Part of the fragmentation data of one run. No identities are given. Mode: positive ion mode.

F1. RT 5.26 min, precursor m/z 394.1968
(394.1969 9999)
(342.1866 545)
(319.0722 529)
(179.0702 536)
(166.0717 829)
(152.0532 1341)
(146.1042 878)
(140.0490 862)
(131.0873 894)
(119.0850 918)
(117.0691 845)
(105.0712 1048)

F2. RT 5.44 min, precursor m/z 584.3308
(584.3301 9999)
(582.3688 4638)
(581.3649 5151)
(566.4219 543)
(456.2380 475)
(454.2397 537)
(448.2398 475)
(427.2431 630)
(355.2449 395)
(354.2444 519)
(344.1930 1927)
(281.1415 389)
(274.1421 834)
(237.1422 426)
(185.0916 402)
(161.0613 729)

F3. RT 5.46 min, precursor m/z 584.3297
(584.3291 9999)
(582.4597 620)
(582.3685 7035)
(581.3658 8661)
(581.2952 524)
(566.4251 1005)
(455.2302 591)
(454.2296 760)
(382.2167 576)
(345.1982 480)
(344.1927 1492)
(318.2376 724)
(274.1404 1012)
(232.1028 532)
(223.1279 827)
(155.0673 850)

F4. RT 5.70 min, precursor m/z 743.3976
(743.3987 9999)
(722.4182 552)
(631.3140 845)
(630.3152 2229)
(621.2813 539)
(533.2635 425)
(494.2167 539)
(386.2182 806)
(385.2093 940)
(381.1749 774)
(379.2209 666)
(365.1465 400)
(341.2191 432)
(288.1554 1155)
(268.0928 730)
(194.1124 502)
(168.1023 508)
(166.1225 660)

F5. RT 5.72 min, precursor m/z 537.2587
(537.2596 9999)
(507.2442 926)
(463.2433 460)
(433.2195 993)
(401.1868 573)
(321.1652 427)
(251.1263 427)

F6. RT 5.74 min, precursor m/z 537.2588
(537.2579 9999)
(507.2433 915)
(501.2868 558)
(433.2250 396)
(323.1401 457)
(141.0509 547)

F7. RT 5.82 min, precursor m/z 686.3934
(684.2679 212)
(605.2123 232)
(484.3251 261)
(483.3264 2903)
(482.3216 9999)
(357.2269 303)
(356.2283 476)
(355.2228 3493)
(327.2252 248)
(299.2313 897)
(244.1459 424)
(242.1393 4279)
(239.1768 222)
(212.1566 310)
(211.1513 284)
(210.1978 248)
(210.1488 1152)
(196.1340 649)
(143.0909 682)
(142.0862 5292)
(114.0922 1429)

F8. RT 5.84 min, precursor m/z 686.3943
(651.1743 208)
(484.3270 658)
(483.3266 2861)
(482.3232 9999)
(357.2257 296)
(356.2299 1116)
(355.2226 3230)
(327.2242 643)
(299.2330 239)
(243.1412 779)
(242.1389 4152)
(211.1531 203)
(210.1491 1318)
(196.1346 208)
(143.0881 689)
(142.0861 4287)
(114.0920 1511)
(109.1023 311)

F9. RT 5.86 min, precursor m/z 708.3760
(708.3761 9999)
(705.3857 687)
(690.4540 1907)
(689.4430 1737)
(599.3635 799)
(598.3511 4853)
(550.2886 695)
(549.2867 1365)
(321.2644 687)
(283.1982 1050)
(220.0904 606)
(198.1074 614)

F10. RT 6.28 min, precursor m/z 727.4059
(727.4059 9999)
(725.4368 1481)
(691.0764 539)
(611.3345 358)
(498.2709 314)
(422.2396 323)
(337.1010 549)
(273.1430 412)

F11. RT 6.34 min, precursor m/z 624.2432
(624.2414 5149)
(622.0294 8932)
(499.1308 2225)
(498.1390 2906)
(497.1348 9999)
(479.1229 2182)
(452.1352 1390)
(451.1277 4809)
(357.1045 6394)
(352.0603 4041)
(337.0749 1739)
(312.1891 5576)
(311.1972 1747)
(311.1001 3537)
(310.1923 3247)
(230.1488 2829)
(228.1530 2276)
(213.0346 1798)
(212.0306 6571)
(197.0234 1603)
(195.0031 3002)
(172.0770 3333)

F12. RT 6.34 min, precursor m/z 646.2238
(646.2253 8330)
(548.1459 1342)
(547.1494 1210)
(546.1609 3474)
(505.1655 1063)
(504.1614 2478)
(503.1628 4503)
(502.1633 9999)
(486.1344 1268)
(413.1941 1038)
(377.0835 889)
(363.0685 2249)
(342.0689 980)
(338.1108 873)
(337.2337 791)
(337.1914 807)
(337.1061 3581)
(336.1780 1005)
(335.1764 1063)
(334.1733 4445)
(333.1778 2125)
(332.1729 5666)

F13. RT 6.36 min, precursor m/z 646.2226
(646.2210 9563)
(548.1454 960)
(547.1628 1598)
(546.1521 3145)
(519.1140 527)
(505.1569 751)
(504.1595 1612)
(503.1653 2120)
(502.1620 9999)
(499.1790 1289)
(461.1417 751)
(405.0677 532)
(395.0616 657)
(376.0561 836)
(363.0657 1224)
(342.0641 866)
(338.1110 592)
(337.1039 2787)
(335.1800 557)
(334.1737 2612)
(333.1852 746)
(332.1774 1553)

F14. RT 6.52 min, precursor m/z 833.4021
(833.4048 9999)
(830.5090 386)
(830.4568 283)
(687.3375 877)
(686.3353 2079)
(574.2546 492)
(573.2463 1146)
(555.2426 529)
(473.1963 495)
(444.1604 238)
(430.2678 299)
(429.2595 3093)
(428.2491 367)
(427.2456 571)
(401.1996 287)
(370.2430 337)
(369.2381 1440)
(368.2313 370)
(367.2280 548)
(309.2171 359)
(301.1488 321)
(154.0816 624)

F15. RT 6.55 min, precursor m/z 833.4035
(833.4045 9999)
(687.3412 942)
(686.3337 1243)
(601.3333 132)
(574.2562 391)
(573.2496 897)
(556.2485 523)
(555.2373 482)
(493.2829 198)
(479.2666 198)
(474.1942 119)
(473.2028 300)
(431.2687 123)
(430.2612 413)
(429.2608 449)
(370.2444 200)
(369.2375 489)
(357.0985 119)
(346.2149 136)
(200.0917 193)
(168.1013 125)
(154.0835 200)

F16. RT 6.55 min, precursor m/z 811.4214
(811.4193 2505)
(609.3558 515)
(608.3498 1850)
(607.3501 4255)
(447.2668 1565)
(446.2661 5312)
(361.2117 1575)
(299.1971 1150)
(279.1696 1507)
(262.1650 1116)
(261.1592 3589)
(245.1882 577)
(234.1624 644)
(233.1655 2964)
(217.1098 606)
(216.1036 1575)
(214.1438 472)
(186.1110 1798)
(169.1066 654)
(168.1022 9999)
(158.1189 677)
(132.1017 1069)

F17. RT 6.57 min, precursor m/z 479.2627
(479.2629 9999)
(462.2533 1110)
(461.2495 1176)
(418.2720 312)
(379.1708 388)
(342.2096 602)
(342.1768 218)
(341.2078 2861)
(268.1323 347)
(240.0592 615)
(239.0567 344)
(221.1930 665)
(143.0345 514)
(123.0762 309)
(109.0958 202)

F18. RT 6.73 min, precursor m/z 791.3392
(791.3378 9999)
(789.3382 9418)
(770.3710 539)
(765.1879 572)
(680.2645 515)
(679.2516 1634)
(678.2576 3728)
(677.2603 1771)
(676.2507 3977)
(479.2567 507)
(446.2600 652)
(352.0526 1706)
(269.1606 515)
(234.1074 845)
(166.1203 1047)

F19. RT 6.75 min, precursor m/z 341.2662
(341.2653 9999)
(326.2963 375)
(322.3097 1238)
(163.0754 576)
(135.0800 342)
(119.0819 348)
(106.0888 348)

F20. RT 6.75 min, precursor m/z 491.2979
(491.2981 9999)
(341.2086 720)
(341.1153 468)
(230.0823 573)
(153.0535 657)

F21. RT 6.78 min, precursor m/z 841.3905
(841.3893 9999)
(839.5596 420)
(839.4601 427)
(837.4316 463)
(822.4338 379)
(821.4008 451)
(494.2752 559)
(493.2798 992)
(475.1636 577)
(473.1710 889)
(459.1696 992)
(458.1745 727)
(457.1685 1431)
(456.1595 439)
(407.2060 1039)
(393.2061 499)
(392.2210 889)
(391.2195 601)
(364.1888 505)
(357.2540 409)
(263.1764 601)
(262.1761 925)

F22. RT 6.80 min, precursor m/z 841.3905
(841.3885 9999)
(839.4109 628)
(821.4030 462)
(496.2708 607)
(475.2684 526)
(474.1720 553)
(473.1672 907)
(459.1665 816)
(458.1697 451)
(457.1758 757)
(409.2162 617)
(407.2086 429)
(391.2173 714)
(379.1807 655)
(366.9476 349)
(262.1753 521)

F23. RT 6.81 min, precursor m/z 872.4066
(872.4055 9999)
(870.4702 657)
(488.1963 705)
(473.1641 1242)
(422.2319 1058)
(244.1050 833)

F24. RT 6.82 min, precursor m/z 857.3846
(857.3835 9999)
(855.4120 241)
(853.4262 432)
(839.3777 372)
(837.4041 451)
(836.4111 305)
(682.3492 244)
(493.2788 305)
(475.1666 605)
(474.2356 305)
(474.1579 293)
(473.1679 1135)
(409.2001 658)
(408.2113 282)
(407.2087 590)
(379.1713 244)
(283.2023 259)
(262.1758 951)
(102.0919 372)

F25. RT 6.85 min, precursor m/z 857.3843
(857.3873 9999)
(855.4376 474)
(616.3220 553)
(476.1642 367)
(475.2592 395)
(475.1714 751)
(474.1635 491)
(473.1685 2381)
(408.2119 677)
(407.2077 1219)
(358.1905 355)
(301.2054 423)
(262.1765 705)
(197.0970 609)

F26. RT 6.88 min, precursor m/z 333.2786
(333.2823 5859)
(317.2839 6772)
(242.1360 3386)
(172.0997 3708)
(150.0641 9999)
(149.0605 3925)
(95.0828 6074)

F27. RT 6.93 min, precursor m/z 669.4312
(666.4310 410)
(359.2043 514)
(358.2036 2032)
(357.2007 9999)
(357.1532 671)
(356.1725 873)
(335.2197 1798)
(298.1819 489)
(297.1795 4331)
(163.0743 430)
(104.9919 1459)

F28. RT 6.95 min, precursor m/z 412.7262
(412.7256 2954)
(401.1951 500)
(392.2284 575)
(372.1921 373)
(370.7000 698)
(363.1837 363)
(361.6900 476)
(337.2323 377)
(336.2206 1918)
(335.2196 9999)
(306.2034 579)
(289.1811 695)
(209.0814 387)
(200.1269 599)
(170.1022 421)
(159.1197 394)
(155.0707 568)
(153.0694 459)
(135.1158 428)
(132.0632 651)
(119.0830 596)
(107.0871 363)

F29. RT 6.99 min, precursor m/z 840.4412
(840.4413 9999)
(432.0897 956)
(422.2377 1026)
(419.1937 1848)
(417.1966 3498)
(410.2202 1504)
(409.2220 1371)
(408.2198 3786)
(392.2222 1089)
(390.2098 3613)
(376.2468 1174)
(352.1956 1412)
(338.1776 3310)
(333.1396 2037)
(321.1501 2712)
(316.1132 1708)
(298.1067 1272)
(297.1598 1377)
(287.1667 2009)
(245.1145 956)
(167.0881 1033)
(155.0697 892)

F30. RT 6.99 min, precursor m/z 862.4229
(862.4205 9999)
(860.3781 752)
(859.3846 655)
(858.3931 340)
(687.3753 330)
(494.2765 427)
(478.2034 1326)
(475.2679 411)
(473.1700 711)
(448.0961 680)
(412.2421 361)
(407.2026 493)
(379.1767 452)
(262.1815 488)

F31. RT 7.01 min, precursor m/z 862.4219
(862.4186 9999)
(860.3760 516)
(859.3765 898)
(493.2751 508)
(479.2090 683)
(478.2045 619)
(473.1595 1025)
(448.1003 778)
(273.1464 508)
(262.1782 794)

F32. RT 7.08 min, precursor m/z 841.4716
(841.4715 9999)
(611.3320 304)
(497.2708 290)
(478.2829 300)
(418.1985 535)
(417.1926 295)
(408.2205 600)
(387.1719 332)
(376.2375 304)
(321.1665 300)
(298.1038 530)
(254.1014 392)
(223.0960 309)
(115.0775 493)

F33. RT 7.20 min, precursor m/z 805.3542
(805.3550 9999)
(803.3563 7026)
(694.2821 453)
(693.2687 2403)
(692.2729 3410)
(691.2703 782)
(690.2699 3100)
(595.2178 609)
(504.2724 702)
(493.2736 1031)
(479.1601 435)
(368.0586 578)
(366.0632 832)
(274.1433 460)
(234.1101 621)

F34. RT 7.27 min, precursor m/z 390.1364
(390.1359 9999)
(195.1305 527)
(129.0754 309)

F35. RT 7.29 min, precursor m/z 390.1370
(390.1367 9999)
(358.1964 263)
(311.2590 568)

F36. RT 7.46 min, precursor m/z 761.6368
(394.3177 598)
(393.3156 3452)
(392.3136 9999)
(374.3018 765)
(276.1964 271)
(264.1815 263)
(263.1794 1321)
(262.1784 7944)
(261.1693 350)
(250.1776 646)
(236.1589 345)
(192.1323 278)

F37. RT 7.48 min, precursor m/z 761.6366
(759.4774 342)
(394.3233 337)
(393.3177 2981)
(392.3145 9999)
(374.3049 861)
(263.1800 2379)
(262.1779 6269)
(261.1716 518)
(250.1774 399)
(248.1643 327)
(233.1791 493)
(220.1647 845)
(129.0677 332)

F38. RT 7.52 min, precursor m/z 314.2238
(314.2242 9999)
(312.2798 126)
(312.2298 546)
(232.1800 184)
(149.0583 216)
(123.1185 159)
(105.0349 149)
(100.0749 282)
(95.0838 120)

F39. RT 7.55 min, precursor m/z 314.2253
(314.2255 9999)
(312.2291 109)
(232.1809 110)
(196.2046 84)
(100.0751 244)
(95.0862 65)

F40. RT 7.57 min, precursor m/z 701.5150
(701.5181 9999)
(391.1439 469)
(390.1339 375)
(375.3048 474)
(374.3037 1056)
(352.3190 1047)
(335.2929 352)

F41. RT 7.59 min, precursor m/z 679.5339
(487.3744 3691)
(456.3535 7646)
(455.3515 7836)
(423.3248 4611)
(313.2525 3596)
(277.2146 4409)
(273.1841 4863)
(251.1997 6122)
(225.1845 6533)
(221.1534 6396)
(199.1675 3762)
(196.1391 2502)
(195.1377 4619)
(189.1268 3403)
(169.1219 5991)
(163.1099 7123)
(155.1059 3139)
(149.0957 2905)
(137.0961 8852)
(123.0789 3044)
(115.1113 9999)
(111.0789 3999)

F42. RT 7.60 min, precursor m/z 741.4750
(741.4763 9999)
(738.5668 557)
(631.4249 493)
(630.4025 1296)
(629.3947 2318)
(628.3945 4882)
(615.3760 853)
(614.3727 1255)
(432.2155 1318)
(375.3067 796)
(374.3014 2241)
(311.1639 599)
(290.1753 1106)
(234.1081 1522)
(221.1562 676)
(177.0934 747)
(161.0965 1374)
(153.0512 676)
(135.0454 782)

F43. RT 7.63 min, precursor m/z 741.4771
(741.4772 9999)
(721.4935 432)
(630.3832 413)
(629.3923 1432)
(628.4710 512)
(628.3903 4309)
(614.3817 1339)
(531.3375 432)
(432.2222 568)
(376.2461 413)
(374.3070 666)
(311.1615 568)
(290.1682 438)
(234.1118 660)
(161.0936 617)

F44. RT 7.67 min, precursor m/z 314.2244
(314.2257 9999)
(312.2264 1301)
(256.2639 3264)
(232.1801 584)
(149.0587 970)
(143.0878 865)

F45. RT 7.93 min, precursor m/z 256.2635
(256.2623 9999)
(237.2168 356)
(194.0816 478)
(172.0971 1043)

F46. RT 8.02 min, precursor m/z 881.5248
(881.5239 9999)
(860.5554 531)
(809.4911 604)
(697.4150 475)
(696.4250 1426)
(597.3702 341)
(596.3723 461)
(538.3109 558)
(470.2655 355)
(469.2675 295)
(451.2545 360)
(385.2219 341)
(221.1892 521)
(171.1263 341)

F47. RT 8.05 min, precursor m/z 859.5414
(859.5385 2693)
(681.4713 827)
(656.4329 554)
(507.3141 4509)
(506.3073 9999)
(496.3428 537)
(431.2776 750)
(377.3260 1808)
(376.3186 7602)
(374.3006 580)
(316.2273 1202)
(301.1393 1313)
(119.0888 605)
(100.1162 1040)

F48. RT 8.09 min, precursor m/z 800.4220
(800.4227 9999)
(798.4795 476)
(797.4387 550)
(459.1857 565)
(457.1761 766)
(424.1873 572)
(393.2028 751)
(391.2143 848)
(389.2191 677)
(376.3170 602)
(357.2556 914)
(269.1264 535)
(264.1385 595)
(249.1276 610)
(236.0819 1145)
(223.0779 1376)

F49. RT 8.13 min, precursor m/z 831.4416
(831.4407 9999)
(829.5649 355)
(489.1994 398)
(488.1920 752)
(432.2033 489)
(423.2293 457)
(422.2286 1913)
(408.2197 505)
(376.3199 1075)
(366.2397 398)
(244.1087 1644)
(243.1003 720)
(203.1258 655)
(202.1170 489)

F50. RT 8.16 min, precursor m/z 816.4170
(816.4166 9999)
(814.4489 407)
(813.4662 285)
(812.4460 327)
(796.4216 339)
(641.3654 327)
(475.1623 601)
(474.1667 323)
(473.1657 1130)
(432.1935 297)
(409.2022 456)
(408.2175 373)
(407.2060 913)
(405.2208 441)
(404.2083 381)
(379.1773 365)
(371.2379 331)
(295.1490 373)
(294.1512 525)
(280.1090 449)
(262.1791 1267)
(224.1053 293)

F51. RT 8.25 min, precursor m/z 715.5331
(715.5336 9999)
(713.5181 246)

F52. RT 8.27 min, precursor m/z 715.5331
(715.5321 9999)
(713.5187 206)
(327.2248 75)

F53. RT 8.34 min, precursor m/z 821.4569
(821.4557 9999)
(819.4125 248)
(817.4205 230)
(739.4089 295)
(480.1978 481)
(479.2198 434)
(478.2033 1020)
(477.2015 332)
(446.2312 375)
(445.2217 721)
(433.2063 240)
(413.2513 288)
(412.2487 1334)
(398.2458 262)
(374.2354 350)
(330.1918 284)
(257.1163 412)
(244.1055 361)
(243.0986 474)
(192.1326 233)

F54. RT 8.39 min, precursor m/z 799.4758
(799.4737 9999)
(455.2181 613)
(422.2324 1306)
(409.2210 642)
(408.2189 3210)
(391.2154 638)
(390.2076 2290)
(377.2427 682)
(376.2469 1981)
(352.1946 969)
(338.1768 1629)
(321.1531 820)
(292.1887 627)
(289.1808 1052)
(287.1661 740)
(241.1573 762)
(221.1181 649)
(193.0912 740)
(167.0884 834)
(167.0693 831)
(155.0702 1604)
(133.1001 1604)

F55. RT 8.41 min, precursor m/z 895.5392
(895.5375 9999)
(893.5875 575)
(874.5564 501)
(824.5148 643)
(823.5194 473)
(698.4268 478)
(697.4077 797)
(696.4147 1202)
(471.2592 689)
(470.2780 495)
(469.2656 735)
(420.3396 552)
(187.0419 364)

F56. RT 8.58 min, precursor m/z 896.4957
(896.4956 9999)
(894.5560 595)
(573.2515 514)
(555.2341 477)
(477.3272 390)
(451.3359 415)

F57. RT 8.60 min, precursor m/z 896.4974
(896.4995 9999)
(893.5069 413)
(574.2969 480)
(555.2345 336)
(473.2001 291)
(449.2586 372)
(432.2158 314)
(364.2448 318)
(140.1038 314)

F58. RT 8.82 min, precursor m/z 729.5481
(729.5490 9999)
(726.4829 247)
(505.2901 241)

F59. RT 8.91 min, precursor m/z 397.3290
(397.3287 9999)
(372.2027 623)
(331.1764 901)
(213.1644 488)
(189.0190 467)
(172.0987 447)
(133.1066 529)

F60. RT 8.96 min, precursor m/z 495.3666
(495.3669 9999)
(251.1667 294)

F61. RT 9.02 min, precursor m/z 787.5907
(787.5877 9999)
(785.5632 601)
(785.4875 510)
(337.1077 747)
(131.0863 674)

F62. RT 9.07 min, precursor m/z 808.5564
(808.5555 3430)
(277.2133 417)
(268.1114 487)
(260.1738 2160)
(259.1692 9999)
(217.1564 884)
(203.1049 1263)
(161.0919 487)

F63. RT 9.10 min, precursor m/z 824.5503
(824.5508 5502)
(822.5068 594)
(796.5030 971)
(754.4659 435)
(647.3875 594)
(590.5070 818)
(305.2099 613)
(304.2052 543)
(303.1931 454)
(277.2144 498)
(261.1726 575)
(260.1740 1815)
(259.1683 9999)
(249.1477 1649)
(233.1879 639)
(219.1755 1265)
(217.1578 562)
(205.1226 703)
(193.0843 722)
(173.0564 460)
(165.0892 677)
(163.1123 825)

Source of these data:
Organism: Cyanobacteria
Mass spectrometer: maXis
Title: Cyanobacteria Plate 32 33 34
